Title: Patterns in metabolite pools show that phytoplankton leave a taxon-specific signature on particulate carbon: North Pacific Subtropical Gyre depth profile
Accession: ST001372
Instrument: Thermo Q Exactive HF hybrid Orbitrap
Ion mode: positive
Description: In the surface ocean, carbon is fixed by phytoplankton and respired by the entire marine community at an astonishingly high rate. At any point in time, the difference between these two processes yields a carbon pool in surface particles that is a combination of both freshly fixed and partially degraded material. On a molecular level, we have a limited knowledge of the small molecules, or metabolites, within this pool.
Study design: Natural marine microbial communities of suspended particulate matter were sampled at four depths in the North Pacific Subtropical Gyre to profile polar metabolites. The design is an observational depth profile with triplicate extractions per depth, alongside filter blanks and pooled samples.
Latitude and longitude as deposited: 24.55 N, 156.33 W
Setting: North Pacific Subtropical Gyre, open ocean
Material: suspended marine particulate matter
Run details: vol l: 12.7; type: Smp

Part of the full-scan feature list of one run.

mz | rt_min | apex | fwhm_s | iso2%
216.196 | 7.38 | 1.1e5 | 2 | -
539.286 | 7.38 | 7.2e4 | 2 | -
509.887 | 7.38 | 5.2e4 | 3 | -
561.268 | 7.38 | 5.1e4 | 3 | -
584.344 | 7.38 | 4.0e4 | 3 | -
556.312 | 7.38 | 3.8e4 | 3 | -
328.106 | 7.39 | 3.8e4 | 4 | -
199.988 | 7.39 | 3.3e5 | 2 | -
91.030 | 7.40 | 3.5e4 | 12 | -
167.143 | 7.41 | 4.4e4 | 3 | -
285.167 | 7.41 | 4.2e4 | 3 | -
157.122 | 7.41 | 3.9e4 | 4 | -
127.039 | 7.42 | 4.7e5 | 2 | -
141.047 | 7.42 | 1.6e5 | 3 | -
237.185 | 7.42 | 1.2e5 | 4 | -
109.102 | 7.42 | 7.4e4 | 10 | -
111.044 | 7.42 | 6.8e4 | 2 | -
110.060 | 7.42 | 5.3e4 | 2 | -
183.989 | 7.42 | 5.1e4 | 2 | -
185.154 | 7.42 | 5.1e4 | 3 | -
113.024 | 7.42 | 5.0e4 | 2 | -
126.055 | 7.42 | 3.6e4 | 2 | -
188.564 | 7.43 | 8.5e4 | 17 | -
500.380 | 7.43 | 8.4e4 | 5 | -
227.201 | 7.43 | 5.1e4 | 4 | -
483.354 | 7.43 | 4.4e4 | 5 | -
123.046 | 7.43 | 3.6e4 | 18 | -
406.223 | 7.44 | 3.5e4 | 3 | -
199.988 | 7.45 | 3.2e5 | 2 | -
509.887 | 7.45 | 4.0e4 | 3 | -
156.991 | 7.46 | 1.0e5 | 7 | -
201.131 | 7.46 | 5.2e4 | 7 | -
216.096 | 7.46 | 4.2e4 | 7 | -
111.021 | 7.47 | 2.3e5 | 2 | -
316.227 | 7.47 | 7.5e4 | 3 | -
223.097 | 7.48 | 3.6e4 | 4 | -
246.243 | 7.48 | 3.3e4 | 22 | -
220.079 | 7.49 | 1.1e5 | 6 | -
199.566 | 7.50 | 1.6e5 | 5 | -
260.114 | 7.50 | 7.7e4 | 6 | -
201.185 | 7.50 | 2.5e5 | 3 | -
165.164 | 7.50 | 6.7e4 | 4 | -
207.552 | 7.50 | 5.4e4 | 6 | -
300.106 | 7.50 | 4.1e4 | 6 | -
156.991 | 7.51 | 9.9e4 | 4 | -
286.157 | 7.51 | 7.8e4 | 3 | -
91.030 | 7.53 | 4.2e4 | 17 | -
216.095 | 7.53 | 3.7e4 | 13 | -
237.185 | 7.54 | 7.5e4 | 4 | -
158.154 | 7.55 | 3.6e5 | 3 | -
123.046 | 7.55 | 3.3e4 | 2 | -
111.021 | 7.56 | 2.4e5 | 3 | -
156.991 | 7.56 | 1.0e5 | 4 | -
484.270 | 7.57 | 5.4e4 | 3 | -
573.253 | 7.59 | 5.1e5 | 3 | 6
551.271 | 7.59 | 2.3e5 | 3 | -
596.329 | 7.59 | 5.4e4 | 3 | -
172.170 | 7.60 | 5.0e4 | 5 | -
183.989 | 7.60 | 3.4e4 | 6 | -
141.047 | 7.61 | 3.2e5 | 2 | -
201.185 | 7.61 | 2.7e5 | 2 | -
99.045 | 7.61 | 1.9e5 | 2 | -
109.029 | 7.61 | 1.6e5 | 3 | -
113.060 | 7.61 | 1.4e5 | 2 | -
126.055 | 7.61 | 1.0e5 | 2 | -
130.087 | 7.61 | 1.0e5 | 2 | -
110.060 | 7.61 | 1.0e5 | 2 | -
115.039 | 7.61 | 9.9e4 | 2 | -
183.175 | 7.61 | 9.9e4 | 2 | -
96.045 | 7.61 | 9.8e4 | 2 | -
145.050 | 7.61 | 8.1e4 | 2 | -
124.040 | 7.61 | 7.9e4 | 2 | -
113.024 | 7.61 | 6.4e4 | 2 | -
102.055 | 7.61 | 6.2e4 | 2 | -
98.061 | 7.61 | 4.6e4 | 2 | -
215.164 | 7.61 | 4.0e4 | 3 | -
112.076 | 7.61 | 3.7e4 | 3 | -
104.071 | 7.61 | 3.2e4 | 3 | -
156.991 | 7.63 | 1.1e5 | 3 | -
104.031 | 7.64 | 1.3e5 | 365 | -
214.180 | 7.64 | 5.7e4 | 7 | -
111.021 | 7.66 | 2.4e5 | 7 | -
199.988 | 7.66 | 3.1e5 | 5 | -
123.046 | 7.67 | 3.3e4 | 3 | -
399.217 | 7.68 | 6.5e4 | 3 | -
417.228 | 7.68 | 2.3e5 | 3 | -
353.212 | 7.68 | 9.6e4 | 2 | -
371.222 | 7.68 | 8.8e4 | 2 | -
269.118 | 7.68 | 3.8e4 | 2 | -
188.564 | 7.69 | 8.2e4 | 3 | -
156.991 | 7.70 | 1.1e5 | 3 | -
123.049 | 7.70 | 2.0e5 | 104 | -
302.233 | 7.70 | 4.7e4 | 3 | -
94.046 | 7.71 | 4.8e5 | 2 | -
151.035 | 7.71 | 3.4e5 | 2 | 12
180.073 | 7.71 | 1.7e5 | 5 | -
227.201 | 7.71 | 1.2e5 | 3 | -
95.044 | 7.71 | 9.1e4 | 2 | -
94.546 | 7.71 | 6.7e4 | 2 | -
126.055 | 7.72 | 4.8e5 | 2 | -
115.039 | 7.72 | 3.6e5 | 2 | -
96.045 | 7.72 | 3.4e5 | 2 | -
143.034 | 7.72 | 2.9e5 | 2 | -
113.024 | 7.72 | 2.8e5 | 2 | -
168.066 | 7.72 | 2.5e5 | 2 | -
130.087 | 7.72 | 2.4e5 | 2 | -
195.123 | 7.72 | 2.1e5 | 2 | -
123.056 | 7.72 | 2.1e5 | 2 | -
112.040 | 7.72 | 1.9e5 | 2 | -
145.050 | 7.72 | 1.7e5 | 2 | -
124.040 | 7.72 | 1.6e5 | 2 | -
98.061 | 7.72 | 1.5e5 | 2 | -
112.076 | 7.72 | 1.4e5 | 2 | -
125.060 | 7.72 | 1.3e5 | 2 | -
102.055 | 7.72 | 1.0e5 | 2 | -
128.071 | 7.72 | 1.0e5 | 2 | -
140.071 | 7.72 | 9.1e4 | 2 | -
114.055 | 7.72 | 7.0e4 | 2 | -
97.029 | 7.72 | 6.8e4 | 2 | -
139.076 | 7.72 | 6.3e4 | 2 | -
125.071 | 7.72 | 6.0e4 | 2 | -
138.055 | 7.72 | 5.9e4 | 2 | -
260.114 | 7.72 | 5.5e4 | 2 | -
197.154 | 7.72 | 5.1e4 | 7 | -
101.060 | 7.72 | 4.9e4 | 2 | -
169.086 | 7.72 | 4.9e4 | 2 | -
151.076 | 7.72 | 4.9e4 | 2 | -
137.060 | 7.72 | 4.8e4 | 2 | -
123.045 | 7.72 | 4.5e4 | 2 | -
118.087 | 7.72 | 4.5e4 | 2 | -
132.102 | 7.72 | 4.3e4 | 2 | -
142.086 | 7.72 | 4.2e4 | 2 | -
122.060 | 7.72 | 4.2e4 | 2 | -
144.066 | 7.72 | 4.0e4 | 2 | -
181.102 | 7.72 | 3.9e4 | 2 | -
183.989 | 7.72 | 3.7e4 | 6 | -
316.228 | 7.73 | 1.6e5 | 3 | -
195.550 | 7.73 | 6.4e4 | 3 | -
216.096 | 7.73 | 5.0e4 | 13 | -
262.050 | 7.73 | 4.1e4 | 5 | -
278.027 | 7.74 | 4.0e5 | 4 | 4
274.090 | 7.74 | 3.2e5 | 3 | -
208.575 | 7.74 | 3.1e5 | 4 | -
319.054 | 7.74 | 2.1e5 | 3 | -
294.000 | 7.74 | 1.5e5 | 4 | -
156.991 | 7.74 | 1.0e5 | 2 | -
167.549 | 7.74 | 9.8e4 | 4 | -
339.069 | 7.74 | 9.7e4 | 4 | -
189.060 | 7.74 | 9.4e4 | 4 | -
370.067 | 7.74 | 8.1e4 | 3 | -
433.223 | 7.74 | 6.8e4 | 3 | -
282.076 | 7.74 | 4.5e4 | 3 | -
190.058 | 7.74 | 3.8e4 | 4 | -
415.212 | 7.74 | 3.7e4 | 3 | -
176.554 | 7.75 | 8.3e4 | 3 | -
450.249 | 7.75 | 6.9e4 | 3 | -
253.577 | 7.75 | 3.8e4 | 3 | -
175.535 | 7.75 | 3.2e4 | 3 | -
199.988 | 7.75 | 3.2e5 | 4 | -
289.144 | 7.76 | 1.0e5 | 3 | -
331.259 | 7.76 | 7.3e4 | 3 | -
111.021 | 7.77 | 2.3e5 | 3 | -
156.991 | 7.77 | 1.0e5 | 2 | -
105.045 | 7.78 | 3.3e4 | 75 | -
589.303 | 7.79 | 5.8e4 | 3 | -
185.154 | 7.79 | 3.3e4 | 4 | -
167.143 | 7.79 | 3.1e4 | 4 | -
111.021 | 7.79 | 2.5e5 | 4 | -
276.015 | 7.80 | 3.8e4 | 12 | -
91.030 | 7.80 | 3.8e4 | 4 | -
127.039 | 7.80 | 4.9e5 | 2 | -
141.047 | 7.80 | 2.6e5 | 2 | -
309.131 | 7.80 | 2.1e5 | 3 | -
127.050 | 7.80 | 1.5e5 | 2 | -
111.044 | 7.80 | 1.3e5 | 2 | -
109.029 | 7.80 | 8.1e4 | 2 | -
126.055 | 7.80 | 7.5e4 | 2 | -
304.176 | 7.80 | 7.2e4 | 3 | -
110.060 | 7.80 | 5.1e4 | 2 | -
115.039 | 7.80 | 5.1e4 | 2 | -
293.157 | 7.80 | 4.7e4 | 3 | -
129.055 | 7.80 | 4.6e4 | 2 | -
168.066 | 7.80 | 4.4e4 | 2 | -
307.248 | 7.80 | 4.3e4 | 4 | -
332.207 | 7.80 | 3.9e4 | 3 | -
199.988 | 7.81 | 3.1e5 | 3 | -
113.060 | 7.81 | 1.2e5 | 3 | -
156.991 | 7.81 | 1.0e5 | 5 | -
123.046 | 7.82 | 3.4e4 | 2 | -
382.244 | 7.82 | 4.6e4 | 12 | -
103.032 | 7.82 | 3.8e4 | 204 | -
216.096 | 7.84 | 4.5e4 | 11 | -
156.984 | 7.85 | 8.2e4 | 306 | -
225.055 | 7.85 | 6.0e4 | 3 | -
123.046 | 7.86 | 3.7e4 | 5 | -
95.050 | 7.87 | 4.3e5 | 11 | -
127.039 | 7.87 | 4.2e5 | 2 | -
199.988 | 7.87 | 3.4e5 | 4 | -
183.989 | 7.87 | 4.6e4 | 7 | -
143.034 | 7.87 | 4.3e4 | 3 | -
